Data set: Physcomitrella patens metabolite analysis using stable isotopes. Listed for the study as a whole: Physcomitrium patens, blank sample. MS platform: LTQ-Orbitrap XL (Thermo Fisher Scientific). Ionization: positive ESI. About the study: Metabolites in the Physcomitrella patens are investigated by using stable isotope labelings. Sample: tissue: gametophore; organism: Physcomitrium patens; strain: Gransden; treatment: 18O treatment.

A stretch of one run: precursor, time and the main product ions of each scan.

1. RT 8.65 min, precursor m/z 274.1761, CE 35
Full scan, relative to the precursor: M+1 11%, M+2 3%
(100.1059 977) | (130.0588 148) | (147.1554 1000) | (196.1461 56) | (256.1214 64) | (257.2349 205)

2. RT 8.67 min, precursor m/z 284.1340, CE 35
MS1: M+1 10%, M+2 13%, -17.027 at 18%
(86.9777 209) | (105.0129 1000) | (152.1174 36) | (248.2856 41) | (249.0829 105) | (266.7057 631)

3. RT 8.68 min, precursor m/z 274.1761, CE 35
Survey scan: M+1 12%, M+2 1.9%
(100.1014 998) | (130.0185 171) | (147.1788 1000) | (196.1581 54) | (256.0562 50) | (257.1940 196)

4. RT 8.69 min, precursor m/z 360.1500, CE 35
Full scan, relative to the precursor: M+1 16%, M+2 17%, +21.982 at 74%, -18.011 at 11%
(127.1608 22) | (163.0852 26) | (180.0154 35) | (198.0877 51) | (227.0300 67) | (228.2368 28) | (242.9675 21) | (259.0697 31) | (271.1564 94) | (276.8165 29) | (288.9225 104) | (298.1082 29) | (306.2151 32) | (307.0311 84) | (316.1010 156) | (324.7936 1000) | (342.1495 284) | (342.8911 748)

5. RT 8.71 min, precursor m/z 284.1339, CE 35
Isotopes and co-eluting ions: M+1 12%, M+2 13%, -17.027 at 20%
(87.0436 220) | (105.0642 1000) | (152.0896 45) | (230.9678 35) | (248.1432 30) | (248.9845 78) | (265.9939 249) | (266.8586 439)

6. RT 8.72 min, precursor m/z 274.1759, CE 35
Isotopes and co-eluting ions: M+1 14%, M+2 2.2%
(100.0618 1000) | (130.0131 166) | (147.0675 932) | (196.1284 53) | (255.9802 44) | (257.1202 172)

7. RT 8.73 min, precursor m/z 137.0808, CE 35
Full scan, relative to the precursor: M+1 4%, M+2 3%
(57.0625 22) | (80.9731 443) | (90.9944 29) | (95.0118 609) | (101.0117 705) | (109.0609 300) | (110.0563 72) | (115.0413 66) | (119.0134 1000) | (128.0955 49)

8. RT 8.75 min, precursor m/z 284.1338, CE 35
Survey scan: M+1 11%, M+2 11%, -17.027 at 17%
(87.0000 223) | (104.9982 1000) | (152.0954 59) | (248.1536 42) | (249.0412 108) | (266.7668 595)

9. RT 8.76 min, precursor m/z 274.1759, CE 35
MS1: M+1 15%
(100.0806 1000) | (114.1487 25) | (129.9825 162) | (147.0503 979) | (196.1830 46) | (256.0024 36) | (257.1187 222)

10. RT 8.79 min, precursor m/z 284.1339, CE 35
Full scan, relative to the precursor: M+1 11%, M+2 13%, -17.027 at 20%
(87.0385 195) | (105.0390 1000) | (152.0773 88) | (238.0448 24) | (247.9408 33) | (249.0080 91) | (264.8230 25)

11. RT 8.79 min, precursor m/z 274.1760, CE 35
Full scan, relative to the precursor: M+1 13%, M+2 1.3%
(100.0976 977) | (130.0465 187) | (147.0423 1000) | (196.0884 61) | (256.1277 35) | (257.2176 194)

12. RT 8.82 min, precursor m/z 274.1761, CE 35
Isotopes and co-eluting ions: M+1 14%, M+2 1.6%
(100.0498 1000) | (130.1480 165) | (147.0611 972) | (196.1350 32) | (256.1347 43) | (257.1970 196)
